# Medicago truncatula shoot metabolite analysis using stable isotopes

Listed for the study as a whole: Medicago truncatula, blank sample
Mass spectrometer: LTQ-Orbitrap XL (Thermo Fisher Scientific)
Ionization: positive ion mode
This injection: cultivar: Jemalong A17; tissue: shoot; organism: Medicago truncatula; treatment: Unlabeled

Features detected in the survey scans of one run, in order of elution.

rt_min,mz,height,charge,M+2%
21.33,1003.405,3.0e5,-,-
21.33,703.260,2.9e5,1,-
21.33,380.629,2.0e5,2,-
21.33,726.336,1.6e5,1,-
21.33,521.179,1.0e5,-,-
21.36,610.272,2.0e5,1,-
21.39,658.236,6.8e5,1,-
21.39,624.288,3.9e5,1,-
21.39,698.288,3.5e5,1,-
21.39,623.198,2.4e5,1,-
21.39,352.161,2.2e5,1,-
21.39,663.191,1.4e5,1,-
21.43,324.202,3.8e5,1,-
21.43,360.130,1.7e5,-,-
21.43,550.251,1.0e5,-,-
21.43,127.112,9.8e4,-,-
21.47,462.162,6.6e5,1,-
21.47,145.123,5.8e5,-,-
21.47,492.172,4.4e5,1,-
21.47,329.158,4.2e5,1,-
21.47,467.117,2.8e5,1,-
21.47,497.128,1.8e5,-,-
21.47,454.229,1.5e5,1,-
21.47,218.103,1.4e5,-,-
21.47,503.119,1.3e5,-,-
21.47,493.135,1.2e5,-,-
21.47,427.124,1.2e5,-,-
21.47,193.578,1.1e5,-,-
21.51,508.240,3.2e5,1,-
21.51,279.171,2.3e5,-,-
21.51,175.148,1.5e5,-,-
21.51,351.119,1.4e5,-,-
21.51,530.214,1.2e5,-,-
21.51,697.273,1.1e5,-,-
21.54,207.138,2.3e5,-,-
21.54,520.334,2.1e5,-,-
21.54,326.182,2.0e5,-,-
21.54,378.140,2.0e5,-,-
21.54,455.192,1.7e5,-,-
21.54,548.365,1.7e5,-,-
21.58,495.185,3.3e5,1,-
21.58,518.261,1.4e5,-,-
21.58,420.224,9.7e4,-,-
21.62,407.182,5.5e5,1,11
21.62,713.304,3.8e5,1,-
21.62,387.202,3.7e5,1,-
21.62,437.203,1.6e5,1,-
21.62,452.240,1.3e5,-,-
21.62,415.158,1.1e5,-,-
21.62,354.176,1.1e5,-,-
21.62,425.190,1.1e5,-,-
21.62,407.169,1.1e5,-,-
21.64,679.282,4.9e5,1,-
21.64,393.176,4.0e5,-,-
21.64,696.309,3.3e5,1,-
21.64,375.166,1.4e5,-,-
21.64,459.185,1.4e5,1,-
21.67,385.318,6.1e5,1,-
21.67,806.365,3.5e5,1,-
21.67,340.260,2.7e5,1,-
21.67,519.183,2.5e5,1,-
21.67,884.414,1.2e5,-,-
21.70,607.272,6.1e5,1,-
21.70,513.173,4.2e5,-,-
21.70,412.219,4.2e5,1,-
21.70,968.404,4.1e5,2,-
21.70,107.496,4.0e5,-,-
21.70,389.143,2.4e5,-,-
21.70,858.399,2.4e5,1,-
21.70,528.130,2.1e5,-,-
21.70,191.143,1.8e5,1,-
21.70,311.098,1.7e5,-,-
21.70,529.139,1.5e5,-,-
21.70,421.187,1.5e5,-,-
21.70,351.156,1.4e5,-,-
21.70,993.394,1.4e5,1,-
21.70,123.061,1.2e5,-,-
21.70,293.087,1.2e5,-,-
21.70,209.150,1.2e5,-,-
21.70,663.251,1.1e5,1,-
21.70,994.487,1.1e5,1,-
21.70,545.182,1.1e5,-,-
21.70,1003.348,1.1e5,-,-
21.70,973.388,1.0e5,1,-
21.70,275.077,1.0e5,-,-
21.73,439.197,4.0e5,1,-
21.73,227.165,3.2e5,1,-
21.73,151.112,3.1e5,-,-
21.73,167.143,2.7e5,-,-
21.73,987.375,2.4e5,1,30
21.73,492.224,1.8e5,1,-
21.73,492.258,1.7e5,1,-
21.73,550.251,1.6e5,1,-
21.73,107.935,1.5e5,-,-
21.73,492.269,1.2e5,-,-
21.73,173.133,9.7e4,-,-
21.76,327.065,2.8e5,1,-
21.76,492.263,1.9e5,1,-
21.79,230.103,4.6e5,1,-
21.79,658.236,2.5e5,-,-
21.79,277.600,2.3e5,2,-
21.79,559.171,1.9e5,-,-
21.79,587.272,1.6e5,-,-
21.79,786.304,1.6e5,1,-
21.79,542.214,1.5e5,1,-
21.79,299.161,1.1e5,-,-
21.79,548.308,1.1e5,-,-
21.79,361.140,1.0e5,-,-
21.79,751.267,1.0e5,1,-
21.82,448.182,3.0e5,-,-
21.82,546.209,2.6e5,1,-
21.82,826.372,2.2e5,1,-
21.82,431.156,1.9e5,-,-
21.82,831.328,9.8e4,-,-
21.82,266.092,9.7e4,2,-
21.85,357.116,3.4e5,1,-
21.85,383.207,2.6e5,1,-
21.85,380.192,2.2e5,-,-
21.85,540.245,1.9e5,1,-
21.85,709.199,1.4e5,1,-
21.85,219.102,1.1e5,-,-
21.89,374.229,5.4e5,1,-
21.89,218.103,3.4e5,-,-
21.89,530.214,2.1e5,1,-
21.89,888.351,1.4e5,1,-
21.89,397.186,1.2e5,-,-
21.89,523.146,9.9e4,-,-
21.92,438.234,6.2e5,1,-
21.92,216.065,3.0e5,2,-
21.92,290.197,2.6e5,1,-
21.92,576.266,1.8e5,1,-
21.92,231.050,1.7e5,-,-
21.92,431.123,1.5e5,-,-
21.92,405.130,1.3e5,-,-
21.92,884.414,1.3e5,1,-
21.92,304.212,1.0e5,1,-
21.96,536.271,1.5e5,1,-
21.99,450.161,2.9e5,1,-
21.99,433.135,2.0e5,-,-
21.99,186.957,1.8e5,-,-
21.99,323.088,1.4e5,-,-
21.99,175.119,1.1e5,-,-
22.03,274.069,4.6e5,1,-
22.03,297.145,1.9e5,-,-
22.03,564.360,1.8e5,-,-
22.03,104.034,1.6e5,-,-
22.03,175.039,1.4e5,-,-
22.03,234.076,1.4e5,-,-
22.03,592.391,1.2e5,-,-
22.06,212.119,6.9e5,1,-
22.06,207.138,2.7e5,1,-
22.06,495.185,2.5e5,1,-
22.06,518.261,1.9e5,1,-
22.06,455.192,1.0e5,1,-
22.06,256.078,1.0e5,-,-
22.09,457.208,6.6e5,1,-
22.09,629.243,5.6e5,1,-
22.09,556.261,5.3e5,1,-
22.09,475.218,4.7e5,1,-
22.09,490.229,4.6e5,1,-
22.09,365.085,3.2e5,1,-
22.09,652.319,2.9e5,1,-
22.09,521.224,2.5e5,1,-
22.09,211.542,2.4e5,-,-
22.09,469.265,2.1e5,1,-
22.09,966.383,2.1e5,-,-
22.09,539.234,1.6e5,-,-
22.09,388.161,1.6e5,-,-
22.09,561.216,1.3e5,-,-
22.09,439.197,1.3e5,-,-
22.09,438.198,1.2e5,-,-
22.09,323.107,1.2e5,-,-
22.09,191.143,1.1e5,-,-
22.13,681.278,5.6e5,1,-
22.13,847.374,1.0e5,-,-
22.16,384.187,6.0e5,-,-
22.16,289.165,3.5e5,-,-
22.16,349.150,2.8e5,1,-
22.16,526.219,2.2e5,1,-
22.16,436.182,1.7e5,1,-
22.16,381.249,1.7e5,1,-
22.16,389.142,1.5e5,1,-
22.16,451.218,1.5e5,-,-
22.16,558.276,1.4e5,1,-
22.16,367.160,1.2e5,-,-
22.19,514.219,6.8e5,1,-
22.19,423.163,4.0e5,1,-
22.19,401.181,3.8e5,1,-
22.19,506.224,3.1e5,1,-
22.19,439.128,2.2e5,1,-
22.19,448.182,1.9e5,1,-
22.19,665.283,1.7e5,1,-
22.19,669.288,1.4e5,-,-
22.19,522.292,1.3e5,-,-
22.19,402.140,1.2e5,-,-
22.19,485.134,1.1e5,-,-
22.19,336.040,1.1e5,-,-
22.19,432.187,1.0e5,-,-
22.19,421.125,9.8e4,-,-
22.23,221.118,6.8e5,1,-
